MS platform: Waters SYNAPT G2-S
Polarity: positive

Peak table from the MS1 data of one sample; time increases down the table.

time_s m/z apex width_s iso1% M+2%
921 760.213 7.1e2 24 - -
924 686.200 9.6e2 40 45 -
924 208.169 6.5e2 151 - -
931 687.200 4.9e2 31 37 -
932 176.875 6.2e2 43 - -
940 515.536 7.1e2 74 - -
944 486.506 8.5e2 9 - -
946 710.204 5.8e2 69 - -
948 610.182 1.0e3 45 - -
951 760.216 7.6e2 17 53 -
951 459.468 4.1e2 13 - -
953 751.231 4.8e2 57 - -
954 832.237 5.0e2 33 - -
955 459.474 6.2e2 8 - -
956 686.203 6.0e2 12 - -
958 306.307 4.0e2 19 - -
960 758.219 9.8e2 20 - -
961 285.334 8.3e2 65 - -
961 710.208 6.4e2 15 - -
961 835.239 3.7e2 9 - -
967 487.504 4.6e2 14 - -
968 612.183 4.6e2 11 - -
969 124.087 5.5e2 48 - -
971 362.368 7.1e2 26 - -
972 334.337 1.5e3 208 - -
973 212.236 3.9e2 18 - -
974 833.240 3.8e2 17 - -
977 710.199 6.0e2 8 - -
977 362.371 5.3e2 7 - -
977 611.188 4.9e2 13 - -
981 759.211 4.0e2 11 - -
982 759.218 6.1e2 47 - -
983 458.471 1.4e3 76 - -
983 751.233 5.0e2 9 39 18
989 515.532 4.3e2 10 - -
992 279.095 6.0e2 6 - -
997 686.201 5.4e2 6 - -
1003 611.178 5.5e2 7 - -
1006 710.194 3.9e2 9 - -
1008 268.300 4.7e2 13 - -
1008 799.249 4.0e2 10 - -
1009 611.183 3.7e2 25 49 -
1016 309.011 4.1e2 11 - -
1019 515.536 5.5e2 52 - -
1020 404.990 3.8e2 9 - -
1025 711.203 4.0e2 7 - -
1025 832.242 3.9e2 9 - -
1026 262.976 4.3e2 12 - -
1027 685.201 7.3e2 27 - -
1032 362.368 5.6e2 43 - -
1034 308.015 5.4e2 14 - -
1034 834.229 4.0e2 8 - -
1034 279.953 3.8e2 15 - -
1039 464.997 6.1e2 67 - -
1039 759.219 6.0e2 33 - -
1040 550.626 4.1e2 36 - -
1040 301.020 4.1e2 6 - -
1041 287.039 9.3e2 29 - -
1042 779.146 4.2e2 21 - -
1043 375.212 6.0e2 45 - -
1043 245.016 4.5e2 9 - -
1043 136.940 3.9e2 38 - -
1044 278.951 1.3e3 56 - -
1044 266.035 1.2e3 100 - -
1044 758.216 7.9e2 30 - -
1044 143.038 5.4e2 4 - -
1044 832.235 5.1e2 26 - -
1044 184.996 4.0e2 11 - -
1046 101.008 1.6e3 134 - -
1046 284.046 9.4e2 52 - -
1046 436.939 5.8e2 9 - -
1046 480.975 5.6e2 7 - -
1046 751.228 5.2e2 23 - -
1046 268.033 4.4e2 19 - -
1047 286.042 1.1e3 87 - -
1047 228.008 6.2e2 38 - -
1047 404.993 5.3e2 9 - -
1047 685.204 5.2e2 9 - -
1047 610.186 4.3e2 5 - -
1047 487.503 4.2e2 14 - -
1048 182.999 7.2e2 30 - -
1048 368.021 5.9e2 25 - -
1048 280.949 4.5e2 33 - -
1052 369.016 4.4e2 11 - -
1053 228.010 4.8e2 7 - -
1057 367.020 9.2e2 76 - -
1058 308.013 5.9e2 50 - -
1060 301.020 5.5e2 17 - -
1061 145.028 7.3e2 26 - -
1061 731.132 4.7e2 17 57 -
1061 101.020 3.9e2 24 - -
1063 480.977 4.4e2 6 - -
1064 144.032 1.2e3 86 - -
1064 323.991 5.8e2 17 - -
1067 243.019 9.3e2 95 - -
1068 324.991 3.7e2 9 - -
1073 420.965 7.6e2 58 - -
1073 384.995 6.9e2 62 - -
1074 324.986 4.9e2 43 - -
1074 515.532 4.5e2 12 - -
1074 832.228 3.9e2 5 - -
1076 262.980 5.9e2 20 - -
1078 307.011 1.4e3 126 - -
1079 686.198 4.5e2 32 20 -
1083 540.988 4.5e2 11 - -
1084 465.000 6.6e2 9 - -
1084 496.947 4.6e2 8 - -
1084 244.021 3.9e2 23 - -
1085 480.975 7.0e2 22 - -
1085 759.214 6.3e2 20 - -
1085 369.018 5.5e2 11 - -
1085 439.171 5.0e2 5 25 -
1088 710.205 4.3e2 22 - -
1089 258.996 6.8e2 28 - -
1090 382.997 1.7e3 101 - -
1090 102.968 6.1e2 57 - -
1090 309.010 5.6e2 23 - -
1090 400.973 5.2e2 11 - -
1091 308.011 4.8e2 12 - -
1092 180.978 4.3e2 7 - -
1096 267.036 4.3e2 17 - -
1096 496.948 3.9e2 4 - -
1097 198.976 9.2e2 123 - -
1097 834.241 3.8e2 10 - -
1098 466.995 3.8e2 12 - -
1099 832.234 5.6e2 18 - -
1101 540.984 5.1e2 39 - -
1102 324.989 6.6e2 14 - -
1102 465.000 6.5e2 22 - -
1102 171.097 3.9e2 5 - -
1104 383.999 8.0e2 24 26 -
1105 322.989 2.1e3 112 - -
1105 159.008 1.4e3 46 - -
1105 301.018 1.0e3 80 33 30
1110 258.997 6.2e2 16 - -
1110 686.193 6.0e2 11 - -
1110 420.972 4.8e2 9 - -
1110 556.965 3.7e2 18 - -
1112 362.366 4.0e2 9 - -
1112 101.020 3.8e2 31 - -
1113 158.012 7.6e2 141 - -
1113 279.092 6.7e2 48 - -
1113 268.298 4.7e2 12 - -
1115 556.959 4.9e2 9 - -
1116 356.965 4.0e2 40 - -
1117 459.473 6.0e2 33 - -
1118 464.995 5.3e2 6 - -
1120 404.990 6.0e2 79 37 -
1120 308.012 4.9e2 10 - -
1122 285.334 7.6e2 47 - -
1123 399.976 6.1e2 44 - -
1124 759.223 6.0e2 8 - -
1124 308.014 5.0e2 27 - -
1125 550.626 4.6e2 14 - -
1126 834.233 4.6e2 7 57 33
1127 287.042 6.1e2 10 - -
1128 260.957 5.8e2 81 - -
1129 496.953 6.4e2 44 - -
1129 247.003 4.0e2 61 - -
1129 308.010 3.9e2 10 - -
1129 309.010 3.8e2 13 - -
1130 436.939 5.0e2 14 - -
1132 244.980 4.3e2 19 - -
1133 104.992 5.2e2 33 - -
1133 400.977 4.1e2 5 - -
1136 287.038 4.9e2 27 - -
1137 171.098 3.8e2 10 - -
1139 262.980 6.9e2 70 - -
1140 323.990 5.8e2 44 - -
1140 266.038 5.8e2 6 - -
1142 384.994 5.3e2 23 - -
1142 268.297 3.9e2 16 - -
1147 759.220 6.3e2 9 - -
1148 398.975 1.8e3 130 - -
1148 171.149 6.4e2 51 - -
1149 323.993 4.1e2 18 - -
1150 436.943 4.4e2 6 - -
1150 400.971 3.9e2 10 - -
1151 515.535 5.8e2 74 - -
1152 383.995 5.7e2 5 - -
1155 414.952 1.1e3 62 10 -
1156 480.977 9.3e2 41 - -
1156 459.474 5.5e2 41 - -
1156 758.208 3.8e2 8 66 -
1159 384.994 3.7e2 11 - -
1161 214.954 7.8e2 46 - -
1164 833.239 5.3e2 17 - -
1165 257.967 8.0e2 75 - -
1165 143.038 4.6e2 7 - -
1166 758.218 9.1e2 65 - -
1173 832.236 6.2e2 30 - -
1174 334.339 1.1e3 11 - -
1174 208.169 5.5e2 75 - -
1176 710.211 4.1e2 9 - -
1177 550.627 3.9e2 16 - -
1179 760.217 5.9e2 27 - -
1180 338.966 1.7e3 130 - -
1180 180.977 4.9e2 7 - -
1181 384.002 3.8e2 15 - -
1183 230.139 3.8e2 18 - -
1183 171.098 3.7e2 10 - -
1185 362.369 4.5e2 5 - -
1185 832.249 4.3e2 4 - -
1188 686.198 5.4e2 109 - -
1193 684.189 4.3e2 10 - -
1200 759.224 4.5e2 9 - -
1201 487.505 3.8e2 65 - -
1203 279.090 5.5e2 6 - -
1203 102.968 4.9e2 22 - -
1204 171.149 5.4e2 12 - -
1207 710.208 4.1e2 7 - -
1211 143.038 4.2e2 12 - -
1215 759.218 6.8e2 27 - -
1216 711.212 4.2e2 4 - -
1220 257.971 4.3e2 11 - -
1228 833.236 5.5e2 17 - -
1232 268.299 4.8e2 32 30 -
1234 515.541 4.9e2 23 - -
1237 198.976 5.9e2 31 - -
1239 515.536 7.5e2 18 - -
1240 227.008 7.8e2 11 14 -
1241 188.175 3.9e2 29 - -
1242 301.018 5.1e2 27 - -
1243 759.225 6.1e2 12 - -
1246 610.188 3.9e2 9 - -
1249 262.980 4.6e2 31 - -
1249 382.995 4.3e2 17 - -
1256 550.626 4.2e2 46 45 -
1260 382.997 4.4e2 26 - -
1262 686.203 4.3e2 10 - -
1263 230.140 3.8e2 4 - -
1263 480.979 3.7e2 10 31 -
1264 751.230 6.6e2 19 - -
1265 833.233 5.3e2 11 - -
1265 760.208 3.9e2 6 62 36
1267 102.968 3.8e2 37 - -
1268 496.953 3.8e2 47 - -
1270 799.248 3.7e2 9 - -
1274 301.019 5.0e2 53 - -
1276 111.092 3.7e2 28 - -
1281 610.181 5.6e2 18 - -
1283 832.236 7.2e2 49 - -
1284 194.153 4.7e2 5 - -
1286 834.238 5.0e2 17 - -
1287 710.203 5.9e2 57 - -
1296 686.196 5.8e2 61 - -
1298 362.371 4.5e2 8 - -
1299 459.473 6.0e2 32 - -
1303 398.978 4.9e2 14 - -
1303 487.503 4.5e2 4 23 -
1304 685.200 8.5e2 28 - -
1305 171.149 4.6e2 36 - -
1310 610.185 4.0e2 7 - -
1315 550.628 4.5e2 22 - -
1316 362.370 4.1e2 11 - -
1317 326.377 4.0e2 7 - -
1321 799.245 4.0e2 13 - -
1324 758.219 9.7e2 35 - -
1325 279.092 1.1e3 25 13 -
1333 285.039 3.7e2 17 - -
1336 686.201 5.8e2 17 - -
1337 833.238 5.7e2 10 - -
1349 710.194 3.8e2 9 - -
1356 414.953 4.0e2 26 - -
1356 832.246 4.0e2 23 - -
1357 685.200 8.0e2 30 - -
1357 104.992 5.0e2 26 - -
1359 307.012 4.6e2 18 - -
1362 285.042 4.7e2 74 - -
1367 759.218 6.6e2 46 - -
1367 833.239 5.2e2 32 83 -
1367 611.182 4.4e2 4 - -
1371 760.215 5.4e2 44 - -
1379 487.506 3.9e2 26 - -
1383 398.973 4.8e2 44 24 -
1386 800.247 4.2e2 8 - -
1386 214.953 3.7e2 31 - -
1387 262.980 5.4e2 42 - -
1390 799.245 4.0e2 39 - -
1394 230.140 3.9e2 22 - -
1395 759.220 8.3e2 51 - -
1398 171.149 5.4e2 10 - -
1399 759.209 4.2e2 11 - -
1399 268.297 3.8e2 7 - -
1402 124.088 4.6e2 6 - -
1407 420.965 4.0e2 15 - -
1411 710.208 6.0e2 12 - -
1411 285.042 4.0e2 7 - -
1415 760.224 6.6e2 15 - -
1418 322.987 6.1e2 7 - -
1422 268.299 6.4e2 11 - -
1422 611.182 4.1e2 7 - -
1427 799.246 4.0e2 33 - -
1428 362.369 5.7e2 22 - -
1430 144.032 5.1e2 39 - -
1432 760.217 6.0e2 23 - -
1440 759.226 4.2e2 12 - -
1441 710.206 5.5e2 7 - -
1446 832.243 4.0e2 9 - -
1448 752.232 4.6e2 27 30 -
1449 362.368 7.1e2 45 - -
1454 760.213 5.9e2 17 - -
1455 550.627 4.5e2 41 - -
1457 800.247 4.7e2 5 - -
1457 693.178 3.8e2 20 34 -
1458 758.210 8.5e2 12 - -
1458 760.221 5.6e2 4 - -
1458 833.237 5.0e2 38 - -
1459 515.534 7.7e2 12 - -
1463 242.985 5.2e2 46 - -
1464 194.154 3.9e2 18 - -
1465 834.244 3.7e2 9 - -
1467 125.027 8.2e2 6 - -
1467 420.970 3.9e2 16 - -
1472 760.215 6.5e2 10 - -
1475 684.210 5.1e2 7 - -
1475 799.246 4.5e2 13 - -
1480 758.217 1.1e3 21 - -
1481 285.042 4.5e2 7 - -
1481 686.207 4.3e2 25 - -
1485 611.182 3.9e2 17 - -
1488 686.190 4.6e2 8 - -
1489 799.245 5.0e2 4 - -
